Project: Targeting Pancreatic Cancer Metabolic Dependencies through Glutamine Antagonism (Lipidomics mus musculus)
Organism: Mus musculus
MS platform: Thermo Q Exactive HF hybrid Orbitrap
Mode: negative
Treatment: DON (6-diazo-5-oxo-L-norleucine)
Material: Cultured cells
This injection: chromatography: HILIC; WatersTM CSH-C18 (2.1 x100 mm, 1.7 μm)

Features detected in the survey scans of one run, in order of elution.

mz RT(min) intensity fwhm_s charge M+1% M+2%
820.6067 13.28 1.0e4 6 - - -
951.5807 13.28 9.9e3 9 - - -
882.5836 13.28 9.9e3 20 - - -
969.6093 13.28 9.0e3 6 - - -
855.5634 13.28 9.0e3 7 - - -
978.6014 13.28 8.9e3 6 - - -
686.5127 13.28 8.1e3 7 - - -
554.3699 13.28 6.5e3 8 - - -
859.5460 13.28 6.4e3 15 - - -
649.5527 13.28 5.9e3 27 - - -
832.5685 13.31 6.5e4 7 1 50 19
818.5520 13.31 5.1e4 7 1 58 9
831.4906 13.31 3.6e4 7 1 53 -
804.4717 13.31 3.1e4 6 1 45 -
810.5659 13.31 3.1e4 7 - - -
726.5211 13.31 2.8e4 7 1 59 -
900.5546 13.31 2.4e4 7 1 46 -
910.5194 13.31 2.4e4 7 - - -
814.5006 13.31 2.1e4 7 - - -
906.5841 13.31 2.1e4 7 - - -
812.5457 13.31 1.9e4 7 1 53 -
896.5028 13.31 1.7e4 6 - - -
808.5245 13.31 1.6e4 6 - - -
827.5559 13.31 1.4e4 5 - - -
754.5432 13.31 1.3e4 6 - - -
876.6339 13.31 1.2e4 5 - - -
800.5369 13.31 1.2e4 6 - - -
892.5679 13.31 1.2e4 5 - - -
809.5086 13.31 1.0e4 6 - - -
858.5458 13.31 7.0e3 7 - - -
886.5397 13.31 6.9e3 6 - - -
563.3983 13.31 6.5e3 11 - - -
828.5762 13.33 3.2e4 10 1 51 -
780.5316 13.33 2.8e4 7 1 47 27
924.5950 13.33 2.4e4 8 1 80 -
736.5289 13.33 2.2e4 8 1 52 -
910.5793 13.33 2.2e4 8 - - -
862.5338 13.33 1.4e4 5 - - -
968.5831 13.33 1.0e4 8 - - -
795.5949 13.33 6.6e3 10 - - -
